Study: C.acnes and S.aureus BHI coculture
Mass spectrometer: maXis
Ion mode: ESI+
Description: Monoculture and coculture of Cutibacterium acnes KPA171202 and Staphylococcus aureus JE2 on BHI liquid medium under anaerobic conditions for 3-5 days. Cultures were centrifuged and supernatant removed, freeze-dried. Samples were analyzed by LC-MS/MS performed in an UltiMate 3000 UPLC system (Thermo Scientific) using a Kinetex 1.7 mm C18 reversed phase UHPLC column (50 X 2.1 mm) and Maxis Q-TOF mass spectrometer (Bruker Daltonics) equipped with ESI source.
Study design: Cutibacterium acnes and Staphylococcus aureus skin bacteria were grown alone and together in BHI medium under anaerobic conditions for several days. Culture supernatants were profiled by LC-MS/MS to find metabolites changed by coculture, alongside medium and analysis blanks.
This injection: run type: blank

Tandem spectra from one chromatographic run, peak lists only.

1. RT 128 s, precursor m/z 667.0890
tall (above 33% of base peak):
622.030
medium (8-33%):
540.003, 558.023, 623.032
short (below 8%):
127.991, 164.992, 393.976, 523.068, 602.030

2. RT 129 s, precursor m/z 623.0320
tall (above 33% of base peak):
477.989, 540.006, 558.017, 623.031
medium (8-33%):
393.970, 413.977, 415.972, 455.987, 475.993, 541.009

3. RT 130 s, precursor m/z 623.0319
tall (above 33% of base peak):
477.990, 540.007, 623.032
medium (8-33%):
331.954, 393.971, 413.977, 415.974, 455.988, 475.994, 558.018

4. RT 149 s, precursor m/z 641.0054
tall (above 33% of base peak):
468.348, 602.014, 637.964, 641.001
medium (8-33%):
614.622

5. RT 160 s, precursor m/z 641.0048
tall (above 33% of base peak):
602.021
medium (8-33%):
152.056, 310.482, 537.241

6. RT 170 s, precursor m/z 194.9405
tall (above 33% of base peak):
135.043, 166.943, 171.020, 184.956
medium (8-33%):
99.091, 132.939, 136.048, 153.000, 173.005, 186.936

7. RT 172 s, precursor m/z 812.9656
tall (above 33% of base peak):
622.029
medium (8-33%):
540.004, 558.024, 602.029, 623.035
short (below 8%):
127.086, 167.057, 212.953, 413.991, 582.027

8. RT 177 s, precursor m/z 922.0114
tall (above 33% of base peak):
922.012
medium (8-33%):
622.019
short (below 8%):
282.988, 285.006, 307.001, 589.922, 614.896, 621.337, 789.990

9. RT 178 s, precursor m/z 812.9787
tall (above 33% of base peak):
622.032
medium (8-33%):
212.949, 602.021, 623.038
short (below 8%):
366.960, 478.990, 537.186, 541.694, 552.110, 616.136

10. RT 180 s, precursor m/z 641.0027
tall (above 33% of base peak):
602.025
medium (8-33%):
115.038, 174.087, 582.035, 640.998

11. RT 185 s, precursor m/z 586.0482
tall (above 33% of base peak):
558.015
medium (8-33%):
414.961, 475.990, 559.013, 586.044
short (below 8%):
126.067, 297.117, 401.740, 413.978, 476.992

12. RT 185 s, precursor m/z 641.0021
tall (above 33% of base peak):
602.030
medium (8-33%):
191.986, 202.094, 236.146, 348.076, 429.939, 487.244, 579.777, 603.039, 622.021

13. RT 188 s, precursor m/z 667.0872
tall (above 33% of base peak):
622.030
medium (8-33%):
540.004, 623.033
short (below 8%):
152.055, 393.971, 475.993, 477.987, 519.998, 558.021, 639.026

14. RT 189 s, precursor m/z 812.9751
tall (above 33% of base peak):
622.031
medium (8-33%):
212.945, 602.013, 623.033
short (below 8%):
193.098, 202.966, 531.801, 685.724, 781.562, 799.568

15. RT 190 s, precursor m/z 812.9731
tall (above 33% of base peak):
622.027
medium (8-33%):
212.952, 602.020, 623.028
short (below 8%):
192.093, 235.962, 482.785, 522.074, 638.627, 769.943

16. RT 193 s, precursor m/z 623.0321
tall (above 33% of base peak):
477.989, 540.006, 623.032
medium (8-33%):
393.970, 413.977, 415.973, 455.988, 475.994, 541.007, 558.017

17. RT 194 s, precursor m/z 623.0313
tall (above 33% of base peak):
477.989, 540.006, 558.016, 623.032
medium (8-33%):
393.971, 413.976, 415.972, 455.987, 475.993, 541.009

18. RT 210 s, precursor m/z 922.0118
tall (above 33% of base peak):
922.008
medium (8-33%):
112.048, 286.952, 622.029, 898.234
short (below 8%):
539.999, 563.988, 571.791, 793.929, 799.630

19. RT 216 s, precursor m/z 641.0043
tall (above 33% of base peak):
602.022
medium (8-33%):
110.062, 127.047, 129.104, 211.141, 212.109, 238.112, 317.216, 361.689, 641.014

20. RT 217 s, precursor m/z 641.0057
tall (above 33% of base peak):
602.024
medium (8-33%):
97.028, 209.128, 233.108, 283.689, 328.166, 399.108, 476.698, 543.216, 603.028

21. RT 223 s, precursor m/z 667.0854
tall (above 33% of base peak):
622.029
medium (8-33%):
152.054, 540.013, 623.021
short (below 8%):
110.072, 121.029, 192.100, 193.095, 359.036, 509.237

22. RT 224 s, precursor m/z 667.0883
tall (above 33% of base peak):
622.033
medium (8-33%):
129.107, 539.998, 623.036
short (below 8%):
348.170, 425.459, 455.981, 541.017, 558.015, 602.027

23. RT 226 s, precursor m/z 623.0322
tall (above 33% of base peak):
477.989, 540.005, 623.032
medium (8-33%):
393.970, 413.977, 415.972, 455.987, 475.993, 541.009, 558.016

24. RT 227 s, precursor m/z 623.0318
tall (above 33% of base peak):
477.989, 540.006, 558.017, 623.031
medium (8-33%):
331.953, 393.970, 413.978, 415.973, 455.988, 475.993

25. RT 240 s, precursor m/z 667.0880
tall (above 33% of base peak):
622.030
medium (8-33%):
152.056, 623.031
short (below 8%):
99.046, 112.047, 167.087, 215.132, 447.230, 488.203, 602.012

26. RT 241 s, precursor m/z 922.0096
tall (above 33% of base peak):
922.009
medium (8-33%):
112.048, 622.033, 826.994
short (below 8%):
152.061, 301.139, 318.015, 502.198, 770.570, 920.215

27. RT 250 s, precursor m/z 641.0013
tall (above 33% of base peak):
129.103, 602.027
medium (8-33%):
111.043, 113.026, 136.065, 159.097, 226.122, 228.131, 603.031, 631.021

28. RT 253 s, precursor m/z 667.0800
tall (above 33% of base peak):
152.058, 622.024
medium (8-33%):
129.103, 134.042, 169.111, 186.126, 201.123, 227.132, 539.998, 623.020

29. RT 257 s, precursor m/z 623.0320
tall (above 33% of base peak):
477.989, 540.006, 623.032
medium (8-33%):
331.954, 393.970, 413.977, 415.974, 455.987, 475.994, 558.017

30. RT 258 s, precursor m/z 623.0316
tall (above 33% of base peak):
477.989, 540.006, 623.032
medium (8-33%):
331.954, 393.972, 413.976, 415.972, 455.988, 475.993, 558.017

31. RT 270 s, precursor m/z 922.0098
tall (above 33% of base peak):
922.005
medium (8-33%):
129.103, 136.077, 216.122, 223.156, 244.092, 301.150
short (below 8%):
197.127, 348.057, 622.030

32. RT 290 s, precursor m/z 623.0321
tall (above 33% of base peak):
477.989, 540.007, 558.016, 623.032
medium (8-33%):
393.972, 413.977, 415.973, 455.988, 475.994, 541.008

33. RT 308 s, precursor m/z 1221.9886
tall (above 33% of base peak):
1221.991
medium (8-33%):
622.016, 644.008, 1218.467
short (below 8%):
979.452, 1092.230, 1202.944, 1205.305, 1209.885, 1218.884

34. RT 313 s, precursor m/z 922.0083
tall (above 33% of base peak):
922.006
medium (8-33%):
129.102, 136.075, 204.086
short (below 8%):
101.069, 120.084, 159.089, 169.135, 216.097, 227.101

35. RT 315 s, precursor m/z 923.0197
tall (above 33% of base peak):
129.103, 201.128, 211.142, 622.029, 923.011
medium (8-33%):
120.080, 159.092, 312.158, 313.197, 627.284

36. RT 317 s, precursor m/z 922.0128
tall (above 33% of base peak):
922.008
medium (8-33%):
129.101, 169.098
short (below 8%):
110.071, 173.126, 183.145, 204.087, 272.161, 301.135, 312.168

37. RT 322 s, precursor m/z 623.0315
tall (above 33% of base peak):
477.989, 540.006, 623.031
medium (8-33%):
331.954, 393.971, 413.977, 415.972, 455.987, 475.993, 558.017

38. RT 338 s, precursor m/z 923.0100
tall (above 33% of base peak):
120.081, 129.104, 136.075, 159.090, 200.135, 245.079, 312.162, 316.157, 622.030, 923.005

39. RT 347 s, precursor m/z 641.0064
tall (above 33% of base peak):
100.041, 197.128, 198.088, 262.055, 283.257, 325.163, 602.020, 622.024
medium (8-33%):
109.097, 136.072

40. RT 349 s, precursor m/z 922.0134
tall (above 33% of base peak):
922.014
medium (8-33%):
120.081, 129.101, 130.069, 136.073, 201.130
short (below 8%):
159.088, 198.117, 200.142, 301.143

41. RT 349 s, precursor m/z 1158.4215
tall (above 33% of base peak):
204.086, 350.148
medium (8-33%):
183.147, 186.079, 205.088, 255.111, 351.143, 424.142, 442.157, 529.258

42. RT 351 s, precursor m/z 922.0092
tall (above 33% of base peak):
922.006
medium (8-33%):
120.080, 197.131, 205.094, 207.111, 213.124, 216.102
short (below 8%):
115.085, 231.097, 300.124

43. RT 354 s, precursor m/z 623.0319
tall (above 33% of base peak):
477.989, 540.006, 558.017, 623.032
medium (8-33%):
393.970, 413.977, 415.973, 455.987, 475.993, 541.009

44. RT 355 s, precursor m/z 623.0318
tall (above 33% of base peak):
477.990, 540.006, 623.031
medium (8-33%):
393.971, 413.976, 415.973, 455.986, 475.993, 541.007, 558.017

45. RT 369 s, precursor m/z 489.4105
tall (above 33% of base peak):
444.352
medium (8-33%):
426.340, 445.351, 447.351, 489.404
short (below 8%):
230.969, 232.995, 356.922, 446.354, 472.303

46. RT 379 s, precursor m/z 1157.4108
tall (above 33% of base peak):
204.086
medium (8-33%):
186.077, 350.145, 424.145
short (below 8%):
205.089, 222.097, 309.167, 442.158, 1105.600, 1128.860

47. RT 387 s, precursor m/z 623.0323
tall (above 33% of base peak):
477.989, 540.006, 623.031
medium (8-33%):
393.971, 413.977, 415.972, 455.988, 475.994, 541.008, 558.016

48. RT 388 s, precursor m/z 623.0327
tall (above 33% of base peak):
477.988, 540.005, 623.031
medium (8-33%):
331.954, 393.970, 413.976, 415.972, 455.986, 475.993, 558.016

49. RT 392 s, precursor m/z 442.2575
tall (above 33% of base peak):
210.221, 270.242
medium (8-33%):
228.233, 252.233, 271.245
short (below 8%):
152.058, 168.862, 232.085, 240.170, 257.077

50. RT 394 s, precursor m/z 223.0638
tall (above 33% of base peak):
117.983, 120.079, 153.997, 154.096, 165.023, 177.954, 191.001, 196.138, 207.032, 208.030

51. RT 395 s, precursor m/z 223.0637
tall (above 33% of base peak):
95.088, 132.960, 135.087, 156.960, 177.954, 191.003, 207.041, 209.017, 210.009, 220.968

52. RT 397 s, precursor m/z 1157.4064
tall (above 33% of base peak):
204.087, 350.142
medium (8-33%):
186.074, 205.084, 442.153
short (below 8%):
138.055, 187.079, 231.097, 314.173, 360.010

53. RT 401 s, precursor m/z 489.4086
tall (above 33% of base peak):
444.350
medium (8-33%):
426.338, 445.348, 446.349, 489.402
short (below 8%):
162.946, 173.058, 247.165, 287.096, 303.136

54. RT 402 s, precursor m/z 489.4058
tall (above 33% of base peak):
444.349, 445.353, 489.410
medium (8-33%):
317.009, 446.349
short (below 8%):
219.088, 259.115, 351.275, 426.344, 427.347

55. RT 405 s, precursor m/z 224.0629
tall (above 33% of base peak):
191.001, 207.037, 209.008
medium (8-33%):
96.937, 149.101, 165.021, 177.962, 181.031, 196.959, 213.007

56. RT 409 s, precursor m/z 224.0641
tall (above 33% of base peak):
99.056, 102.956, 116.969, 155.976, 171.015, 185.067, 191.001, 207.029, 209.953, 214.988

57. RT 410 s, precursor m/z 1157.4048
tall (above 33% of base peak):
204.085
medium (8-33%):
186.076, 350.145
short (below 8%):
138.052, 205.085, 222.103, 351.151, 383.229, 424.135, 1144.371

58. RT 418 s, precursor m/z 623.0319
tall (above 33% of base peak):
477.991, 540.007, 558.017, 623.032
medium (8-33%):
331.956, 393.971, 413.977, 415.973, 455.989, 475.995

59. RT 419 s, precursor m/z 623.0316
tall (above 33% of base peak):
477.988, 540.005, 558.016, 623.031
medium (8-33%):
393.970, 413.976, 415.971, 455.986, 475.993, 541.007

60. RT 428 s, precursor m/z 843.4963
tall (above 33% of base peak):
126.055, 144.064, 322.236, 370.259
medium (8-33%):
145.067, 323.237, 352.253, 371.260, 614.459, 615.468

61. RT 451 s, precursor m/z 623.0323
tall (above 33% of base peak):
477.990, 540.006, 558.017, 623.031
medium (8-33%):
331.954, 393.970, 413.977, 415.974, 455.987, 475.994

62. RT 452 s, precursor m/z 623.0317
tall (above 33% of base peak):
477.989, 540.005, 558.017, 623.031
medium (8-33%):
393.970, 413.977, 415.973, 455.987, 475.994, 541.008

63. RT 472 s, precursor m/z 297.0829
tall (above 33% of base peak):
225.044, 267.000, 283.031
medium (8-33%):
265.016, 268.001, 281.053, 284.029, 285.026
short (below 8%):
227.025, 268.996

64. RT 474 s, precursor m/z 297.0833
tall (above 33% of base peak):
225.043, 266.999, 283.031
medium (8-33%):
227.024, 265.017, 268.002, 269.003, 281.053, 284.034, 285.028

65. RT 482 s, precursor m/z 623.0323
tall (above 33% of base peak):
477.989, 540.006, 623.031
medium (8-33%):
393.971, 413.976, 415.971, 455.987, 475.994, 541.009, 558.016

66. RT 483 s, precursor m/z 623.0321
tall (above 33% of base peak):
477.989, 540.006, 623.032
medium (8-33%):
331.954, 393.970, 413.977, 415.973, 455.986, 475.993, 558.016

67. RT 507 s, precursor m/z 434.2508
tall (above 33% of base peak):
174.972
medium (8-33%):
137.068, 158.977, 175.974, 182.126, 183.015, 197.030, 389.190, 390.177, 432.253

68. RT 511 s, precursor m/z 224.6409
tall (above 33% of base peak):
165.022, 207.031
medium (8-33%):
98.001, 114.089, 117.983, 123.082, 125.077, 169.069, 177.971, 205.120

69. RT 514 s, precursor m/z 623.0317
tall (above 33% of base peak):
477.990, 540.006, 558.017, 623.032
medium (8-33%):
393.971, 413.976, 415.973, 455.987, 475.995, 541.008

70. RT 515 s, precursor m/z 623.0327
tall (above 33% of base peak):
477.990, 540.007, 558.016, 623.032
medium (8-33%):
393.972, 413.977, 415.972, 455.989, 475.994, 541.010

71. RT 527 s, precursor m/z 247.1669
tall (above 33% of base peak):
124.085
medium (8-33%):
125.092, 148.087, 165.111, 172.982
short (below 8%):
119.080, 136.059, 149.082, 184.204, 189.080

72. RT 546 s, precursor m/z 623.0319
tall (above 33% of base peak):
477.990, 540.006, 558.017, 623.031
medium (8-33%):
331.955, 393.970, 413.977, 415.973, 455.988, 475.994

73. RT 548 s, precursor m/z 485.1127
tall (above 33% of base peak):
225.044, 225.059, 227.040, 299.060, 300.062, 301.059, 485.113
medium (8-33%):
223.063, 224.064, 226.047

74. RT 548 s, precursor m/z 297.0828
tall (above 33% of base peak):
225.043, 267.001, 283.030, 284.036
medium (8-33%):
248.990, 249.166, 250.158, 265.024, 281.052, 285.028

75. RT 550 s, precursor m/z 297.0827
tall (above 33% of base peak):
225.043, 267.001, 281.050, 283.030
medium (8-33%):
135.113, 247.013, 252.124, 265.016, 284.029, 295.228

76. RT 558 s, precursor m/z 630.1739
tall (above 33% of base peak):
223.064, 225.043, 285.010, 299.061, 355.069
medium (8-33%):
174.971, 300.063, 301.065, 356.073, 359.029

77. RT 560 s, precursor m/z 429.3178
tall (above 33% of base peak):
429.316
medium (8-33%):
137.070, 153.001, 155.023, 171.014, 182.128, 249.164, 387.193
short (below 8%):
173.007, 193.135

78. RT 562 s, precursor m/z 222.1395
tall (above 33% of base peak):
109.082, 112.050, 113.045, 147.094, 155.975, 161.099, 162.100, 165.019, 200.973, 207.026

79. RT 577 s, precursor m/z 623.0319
tall (above 33% of base peak):
477.989, 540.006, 623.032
medium (8-33%):
393.970, 413.977, 415.972, 455.987, 475.993, 541.008, 558.016

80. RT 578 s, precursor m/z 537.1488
tall (above 33% of base peak):
223.062, 225.043, 282.281, 285.010, 286.012, 299.062, 303.020, 355.070
medium (8-33%):
226.045, 356.069

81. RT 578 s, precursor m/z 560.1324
tall (above 33% of base peak):
223.063, 225.058, 227.039, 301.059, 357.069, 358.070, 560.133
medium (8-33%):
226.046, 300.062, 302.060

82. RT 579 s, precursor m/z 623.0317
tall (above 33% of base peak):
477.989, 540.006, 623.031
medium (8-33%):
393.970, 413.976, 415.972, 455.987, 475.995, 541.008, 558.016

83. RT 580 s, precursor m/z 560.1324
tall (above 33% of base peak):
223.063, 225.056, 226.045, 227.040, 287.008, 301.060, 357.068, 560.134
medium (8-33%):
302.057, 359.063

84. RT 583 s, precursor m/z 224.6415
tall (above 33% of base peak):
108.078, 119.959, 133.018, 152.144, 170.042, 180.105, 203.036, 207.031, 209.005, 223.141

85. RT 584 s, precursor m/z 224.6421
tall (above 33% of base peak):
112.077, 125.073, 152.145, 164.983, 165.021, 180.066, 180.102, 207.035, 210.921, 211.026

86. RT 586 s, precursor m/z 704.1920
tall (above 33% of base peak):
223.064, 225.044, 299.062, 355.071, 356.070
medium (8-33%):
224.064, 285.009, 300.062, 359.030, 429.090

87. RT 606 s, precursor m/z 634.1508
tall (above 33% of base peak):
223.065, 224.064, 225.061, 287.007, 300.063, 301.059, 356.071, 357.069, 358.069, 634.150

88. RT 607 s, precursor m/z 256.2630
tall (above 33% of base peak):
256.265
medium (8-33%):
102.090, 210.113, 212.130
short (below 8%):
116.107, 130.123, 155.071, 167.073, 175.077, 254.133

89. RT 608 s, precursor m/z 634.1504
tall (above 33% of base peak):
223.064, 225.057, 287.008, 300.063, 301.059, 302.060, 356.069, 357.068, 358.068, 634.150

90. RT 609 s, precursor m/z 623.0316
tall (above 33% of base peak):
477.989, 540.006, 558.016, 623.031
medium (8-33%):
331.954, 393.971, 413.977, 415.973, 455.988, 475.994

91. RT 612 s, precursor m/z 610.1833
tall (above 33% of base peak):
167.056, 239.095, 285.012, 299.061, 355.070
medium (8-33%):
240.098, 303.022, 344.977, 356.071, 418.996

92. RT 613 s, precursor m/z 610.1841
tall (above 33% of base peak):
167.055, 239.095, 285.010, 299.062, 355.070, 356.071
medium (8-33%):
300.062, 303.020, 357.069, 418.995

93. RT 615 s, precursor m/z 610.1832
tall (above 33% of base peak):
167.055, 239.095, 285.010, 299.062, 355.070, 356.070
medium (8-33%):
300.063, 303.022, 357.069, 418.996

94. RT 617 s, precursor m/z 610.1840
tall (above 33% of base peak):
167.055, 239.095, 285.010, 299.062, 355.070, 356.070
medium (8-33%):
300.062, 303.021, 357.068, 418.994

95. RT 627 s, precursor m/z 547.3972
tall (above 33% of base peak):
193.014, 305.138
medium (8-33%):
194.019, 211.021, 306.146, 323.149, 545.307
short (below 8%):
165.023, 501.235, 545.400

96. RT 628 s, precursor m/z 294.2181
tall (above 33% of base peak):
221.165, 249.161, 294.218
medium (8-33%):
125.070, 137.072, 193.134, 247.143, 250.166
short (below 8%):
213.107, 292.284

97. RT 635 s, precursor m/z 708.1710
tall (above 33% of base peak):
223.063, 299.064, 300.063, 301.059, 355.070, 356.071, 357.067, 358.069, 361.026, 708.168

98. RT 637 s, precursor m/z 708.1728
tall (above 33% of base peak):
223.065, 299.064, 300.064, 301.060, 355.070, 356.071, 357.067, 358.071, 361.027, 708.170

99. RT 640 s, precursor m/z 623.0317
tall (above 33% of base peak):
540.006, 623.032
medium (8-33%):
393.971, 413.978, 415.973, 455.987, 475.993, 477.989, 541.008, 558.016

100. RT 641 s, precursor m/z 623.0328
tall (above 33% of base peak):
477.990, 540.006, 558.016, 623.031
medium (8-33%):
331.953, 393.970, 413.977, 415.973, 455.988, 475.993

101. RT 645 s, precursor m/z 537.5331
tall (above 33% of base peak):
282.279
medium (8-33%):
281.295, 283.282, 299.303
short (below 8%):
254.245, 256.257, 267.118, 283.026, 284.289, 300.316

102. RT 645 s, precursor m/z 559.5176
tall (above 33% of base peak):
559.519
short (below 8%):
97.099, 123.041, 263.276, 517.269, 518.282, 557.491

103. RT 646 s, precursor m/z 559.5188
tall (above 33% of base peak):
559.518
short (below 8%):
124.084, 125.020, 187.107, 190.165, 283.035, 306.097, 308.091, 322.098, 517.283

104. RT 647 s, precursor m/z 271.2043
tall (above 33% of base peak):
168.101, 225.160, 226.143
medium (8-33%):
140.105, 167.117, 169.084, 169.105, 179.118, 207.148, 224.128

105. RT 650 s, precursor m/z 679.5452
tall (above 33% of base peak):
679.543
medium (8-33%):
127.081, 342.310, 495.262, 496.277, 551.326, 607.381, 664.464, 677.441
short (below 8%):
279.166

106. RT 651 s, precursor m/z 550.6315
tall (above 33% of base peak):
550.629
medium (8-33%):
109.102, 217.058, 282.276, 296.258
short (below 8%):
215.075, 225.045, 339.095, 339.220, 548.047

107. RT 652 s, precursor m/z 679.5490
tall (above 33% of base peak):
679.551
medium (8-33%):
495.270, 551.330
short (below 8%):
152.060, 191.137, 327.074, 439.205, 552.335, 607.400, 663.450

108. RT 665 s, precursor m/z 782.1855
tall (above 33% of base peak):
223.063, 299.062, 300.060, 301.058, 355.070, 356.073, 357.067, 358.070, 361.025, 782.187

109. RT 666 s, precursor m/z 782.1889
tall (above 33% of base peak):
223.064, 299.063, 300.063, 301.059, 355.070, 356.070, 357.068, 358.069, 361.027, 782.188

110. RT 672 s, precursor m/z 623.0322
tall (above 33% of base peak):
477.990, 540.008, 623.035
medium (8-33%):
331.954, 393.970, 413.976, 415.975, 455.989, 475.997, 558.017

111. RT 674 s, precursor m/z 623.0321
tall (above 33% of base peak):
477.989, 540.006, 558.018, 623.032
medium (8-33%):
331.956, 393.972, 413.977, 415.974, 455.990, 475.994

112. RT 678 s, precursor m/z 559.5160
tall (above 33% of base peak):
559.518
medium (8-33%):
557.437
short (below 8%):
192.105, 266.941, 268.028, 355.218, 385.087, 519.281, 528.312, 557.569

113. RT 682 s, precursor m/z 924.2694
tall (above 33% of base peak):
299.065, 355.069, 356.070, 359.030, 371.104, 429.087
medium (8-33%):
223.063, 285.012, 357.069, 360.022

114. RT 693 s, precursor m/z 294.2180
tall (above 33% of base peak):
221.165, 249.162, 294.219
medium (8-33%):
125.067, 137.070, 138.073, 193.137, 237.115, 247.144, 250.160

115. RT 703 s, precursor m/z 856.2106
tall (above 33% of base peak):
223.064, 299.064, 301.059, 355.069, 356.071, 357.067, 358.068, 359.026, 361.026, 856.206

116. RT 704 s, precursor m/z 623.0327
tall (above 33% of base peak):
477.988, 540.005, 623.032
medium (8-33%):
331.953, 393.973, 413.977, 455.986, 475.990, 541.005, 558.015

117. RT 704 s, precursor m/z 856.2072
tall (above 33% of base peak):
299.063, 300.063, 301.062, 355.070, 356.071, 357.068, 358.069, 360.029, 361.026, 856.207

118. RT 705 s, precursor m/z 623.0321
tall (above 33% of base peak):
477.991, 540.007, 623.032
medium (8-33%):
331.953, 393.971, 413.974, 455.990, 475.994, 541.013, 558.018
